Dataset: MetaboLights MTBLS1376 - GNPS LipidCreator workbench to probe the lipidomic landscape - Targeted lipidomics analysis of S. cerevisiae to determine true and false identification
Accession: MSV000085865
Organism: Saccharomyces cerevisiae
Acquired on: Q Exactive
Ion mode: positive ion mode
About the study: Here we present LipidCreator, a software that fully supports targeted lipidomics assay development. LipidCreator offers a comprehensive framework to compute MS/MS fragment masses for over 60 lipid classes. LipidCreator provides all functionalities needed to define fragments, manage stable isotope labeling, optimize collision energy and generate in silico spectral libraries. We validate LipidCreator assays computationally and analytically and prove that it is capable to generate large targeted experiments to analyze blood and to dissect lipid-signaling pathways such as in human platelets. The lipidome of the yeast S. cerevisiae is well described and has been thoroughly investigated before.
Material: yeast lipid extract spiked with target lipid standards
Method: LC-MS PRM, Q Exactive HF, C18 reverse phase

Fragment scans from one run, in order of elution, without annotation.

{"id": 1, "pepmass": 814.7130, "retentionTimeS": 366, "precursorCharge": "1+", "peak_mz": [73.934, 88.990, 192.092, 250.759, 270.022, 335.085, 339.911, 356.960, 407.062, 443.220, 457.680], "intensity": [933, 788, 887, 795, 921, 907, 825, 919, 855, 928, 999]}

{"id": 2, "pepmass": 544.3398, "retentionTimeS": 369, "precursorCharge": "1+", "peak_mz": [64.994, 91.097, 143.005, 211.783, 211.795, 231.162, 366.187, 403.214, 442.753, 496.576], "intensity": [38, 36, 35, 196, 999, 35, 39, 40, 40, 38]}

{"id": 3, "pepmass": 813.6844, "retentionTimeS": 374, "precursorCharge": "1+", "peak_mz": [94.018, 159.814, 170.180, 206.009, 211.962, 211.974, 292.012, 376.106, 669.430], "intensity": [48, 46, 57, 52, 380, 999, 48, 48, 47]}

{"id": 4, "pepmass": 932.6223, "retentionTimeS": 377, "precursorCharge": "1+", "peak_mz": [92.087, 184.073, 211.961, 211.974, 212.077, 246.874, 271.032, 283.879, 306.004, 306.352, 540.773, 560.899, 638.746, 641.074], "intensity": [43, 89, 238, 999, 38, 38, 36, 44, 40, 40, 233, 39, 172, 38]}

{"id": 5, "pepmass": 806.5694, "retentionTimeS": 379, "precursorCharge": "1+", "peak_mz": [63.043, 78.025, 184.073, 203.248, 211.966, 211.979, 298.854, 299.345, 414.802, 464.095, 505.119, 512.778, 735.456], "intensity": [53, 56, 213, 47, 999, 420, 58, 50, 275, 52, 62, 194, 63]}

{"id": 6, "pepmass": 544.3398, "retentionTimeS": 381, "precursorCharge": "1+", "peak_mz": [66.974, 79.044, 83.934, 133.101, 141.096, 190.957, 211.968, 343.957, 357.798, 492.389, 527.137, 544.346], "intensity": [36, 46, 40, 179, 37, 44, 999, 40, 42, 43, 47, 58]}

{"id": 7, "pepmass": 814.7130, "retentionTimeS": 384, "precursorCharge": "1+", "peak_mz": [70.933, 94.020, 288.359, 322.234, 357.309, 360.197, 376.065, 710.734], "intensity": [735, 728, 789, 999, 959, 904, 798, 866]}

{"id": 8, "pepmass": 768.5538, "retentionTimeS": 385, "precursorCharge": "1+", "peak_mz": [78.961, 79.968, 140.133, 211.960, 211.973, 249.034, 262.265, 295.029, 376.848, 385.275, 394.859, 474.826, 495.482, 654.727, 685.029], "intensity": [35, 39, 47, 198, 999, 39, 45, 40, 278, 45, 73, 371, 38, 43, 39]}

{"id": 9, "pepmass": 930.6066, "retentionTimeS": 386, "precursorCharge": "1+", "peak_mz": [69.939, 115.124, 154.984, 179.855, 184.073, 211.965, 211.978, 400.839, 495.704, 674.695], "intensity": [44, 38, 41, 50, 230, 999, 166, 41, 52, 45]}

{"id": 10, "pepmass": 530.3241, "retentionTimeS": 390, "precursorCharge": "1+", "peak_mz": [54.962, 71.102, 112.953, 131.055, 133.086, 209.117, 211.965, 211.978, 291.233, 359.207, 362.868, 485.347], "intensity": [46, 53, 56, 62, 90, 61, 563, 999, 54, 442, 57, 108]}

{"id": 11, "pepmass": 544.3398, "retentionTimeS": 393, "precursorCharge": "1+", "peak_mz": [52.935, 71.017, 80.887, 133.101, 172.074, 202.050, 211.781, 211.793, 214.914, 255.938, 274.130, 321.191, 418.354, 540.410], "intensity": [40, 46, 40, 154, 39, 40, 201, 999, 34, 50, 44, 38, 40, 37]}

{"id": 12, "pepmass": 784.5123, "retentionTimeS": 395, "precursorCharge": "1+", "peak_mz": [63.076, 63.095, 105.042, 114.148, 162.189, 211.961, 211.974, 247.093, 346.885, 372.993, 373.363, 392.821, 443.434, 476.430, 483.955, 506.174, 731.057], "intensity": [62, 52, 50, 50, 50, 465, 999, 53, 53, 57, 57, 289, 52, 52, 57, 56, 71]}

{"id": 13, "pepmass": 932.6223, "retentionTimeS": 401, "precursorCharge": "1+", "peak_mz": [89.091, 106.012, 141.145, 184.073, 211.966, 226.992, 336.657, 441.806, 500.511, 517.407, 532.316, 540.771, 591.201, 638.746, 685.797, 697.324, 846.837, 889.118], "intensity": [31, 31, 31, 69, 999, 41, 36, 36, 38, 36, 35, 156, 47, 177, 38, 40, 38, 36]}

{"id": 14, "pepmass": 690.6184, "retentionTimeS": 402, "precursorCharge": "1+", "peak_mz": [57.010, 83.934, 95.925, 105.982, 181.976, 211.969, 261.939, 537.262], "intensity": [37, 36, 31, 36, 39, 999, 43, 37]}

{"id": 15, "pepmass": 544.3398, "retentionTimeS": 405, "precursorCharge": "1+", "peak_mz": [50.939, 68.067, 80.018, 146.078, 211.959, 211.971, 242.050, 258.177, 508.261], "intensity": [35, 37, 35, 32, 132, 999, 35, 41, 34]}

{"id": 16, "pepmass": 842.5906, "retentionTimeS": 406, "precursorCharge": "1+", "peak_mz": [184.073, 211.959, 211.971, 231.076, 306.134, 368.878, 383.210, 427.700, 448.429, 469.241, 472.265, 698.421, 748.119, 770.940], "intensity": [208, 152, 999, 34, 37, 38, 36, 38, 34, 36, 35, 39, 46, 35]}

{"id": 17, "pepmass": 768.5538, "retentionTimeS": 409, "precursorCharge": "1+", "peak_mz": [60.043, 63.059, 64.990, 72.931, 83.072, 88.102, 124.997, 147.109, 211.966, 211.979, 376.849, 383.326, 394.858, 471.208, 474.825, 516.404], "intensity": [37, 39, 44, 41, 43, 42, 39, 38, 999, 172, 375, 88, 44, 43, 270, 43]}

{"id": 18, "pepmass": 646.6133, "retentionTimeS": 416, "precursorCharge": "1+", "peak_mz": [63.057, 63.074, 129.922, 140.062, 184.074, 211.959, 211.972, 224.960, 321.865, 340.857, 365.884, 398.954, 403.467, 427.665, 598.157, 622.675, 626.959], "intensity": [62, 67, 64, 56, 90, 808, 999, 56, 69, 63, 57, 62, 60, 68, 68, 58, 65]}

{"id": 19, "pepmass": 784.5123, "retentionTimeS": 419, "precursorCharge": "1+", "peak_mz": [64.955, 142.948, 184.074, 211.959, 211.972, 312.289, 392.821, 423.246, 473.968, 622.000, 704.609, 705.830], "intensity": [49, 74, 56, 630, 999, 56, 280, 59, 59, 57, 65, 55]}

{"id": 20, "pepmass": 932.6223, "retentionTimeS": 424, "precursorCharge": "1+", "peak_mz": [66.031, 138.949, 147.910, 180.120, 181.005, 184.073, 191.062, 211.959, 211.971, 337.835, 394.925, 469.286, 503.570, 505.265, 540.772, 543.844, 637.317, 638.748, 670.391, 834.252], "intensity": [32, 40, 34, 36, 36, 51, 42, 177, 999, 45, 40, 36, 41, 39, 219, 38, 38, 84, 44, 45]}

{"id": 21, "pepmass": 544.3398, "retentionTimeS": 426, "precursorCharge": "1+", "peak_mz": [56.895, 62.971, 66.886, 98.125, 104.925, 150.055, 211.791, 249.094, 526.664], "intensity": [31, 34, 36, 30, 33, 45, 999, 32, 34]}

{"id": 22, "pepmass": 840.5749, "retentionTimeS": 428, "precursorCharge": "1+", "peak_mz": [77.928, 104.051, 148.969, 148.993, 163.915, 183.850, 211.960, 211.973, 215.959, 238.970, 241.761, 241.868, 306.153, 438.927, 470.785, 546.789, 561.512, 574.115, 644.766, 707.442, 737.828], "intensity": [67, 54, 56, 60, 53, 51, 999, 562, 54, 61, 56, 57, 57, 58, 61, 712, 56, 71, 94, 55, 67]}

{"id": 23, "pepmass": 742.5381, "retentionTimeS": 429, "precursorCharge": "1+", "peak_mz": [63.087, 65.018, 66.091, 69.968, 130.029, 381.211, 460.397, 464.291, 465.394, 528.778, 546.788, 627.463, 674.253, 712.925], "intensity": [42, 39, 39, 50, 37, 39, 44, 40, 999, 259, 246, 45, 41, 54]}

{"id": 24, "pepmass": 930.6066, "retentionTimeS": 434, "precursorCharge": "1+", "peak_mz": [171.038, 184.074, 211.959, 211.971, 408.152, 599.120, 800.614], "intensity": [47, 211, 280, 999, 42, 53, 52]}

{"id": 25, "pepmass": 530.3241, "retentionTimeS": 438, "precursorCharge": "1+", "peak_mz": [57.998, 65.910, 67.010, 73.029, 133.086, 177.112, 211.967, 211.980, 359.207, 485.346], "intensity": [39, 44, 38, 69, 44, 48, 999, 183, 285, 150]}

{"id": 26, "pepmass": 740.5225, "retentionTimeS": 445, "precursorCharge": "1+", "peak_mz": [65.025, 100.927, 103.010, 211.958, 211.970, 317.078, 443.449, 507.577, 715.699], "intensity": [35, 35, 47, 141, 999, 40, 35, 46, 39]}

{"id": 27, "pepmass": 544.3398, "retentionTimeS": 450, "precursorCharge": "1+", "peak_mz": [61.912, 68.006, 73.993, 122.159, 133.101, 139.095, 150.055, 184.135, 197.924, 211.780, 211.793, 300.770, 344.039, 360.830], "intensity": [35, 52, 54, 41, 91, 42, 94, 42, 43, 282, 999, 40, 38, 39]}

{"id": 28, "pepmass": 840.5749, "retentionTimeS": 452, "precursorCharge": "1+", "peak_mz": [62.947, 63.009, 70.930, 77.953, 91.106, 114.082, 135.910, 184.074, 196.216, 211.957, 211.970, 214.951, 215.884, 233.216, 269.331, 528.776, 530.921, 546.786, 626.764, 630.292, 644.762, 740.508], "intensity": [35, 40, 32, 33, 36, 38, 37, 180, 33, 147, 999, 34, 38, 32, 32, 51, 40, 443, 38, 43, 168, 41]}

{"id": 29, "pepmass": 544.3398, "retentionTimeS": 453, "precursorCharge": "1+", "peak_mz": [62.888, 67.942, 74.103, 150.055, 211.959, 211.972, 248.137, 279.909, 411.848, 537.623], "intensity": [48, 44, 41, 85, 355, 999, 45, 49, 43, 44]}

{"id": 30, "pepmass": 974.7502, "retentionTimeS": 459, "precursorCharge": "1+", "peak_mz": [100.915, 114.982, 131.112, 199.098, 211.958, 211.971, 234.275, 286.068, 494.509, 499.264, 686.012, 767.405, 890.555], "intensity": [48, 41, 44, 43, 339, 999, 50, 44, 45, 47, 44, 50, 43]}
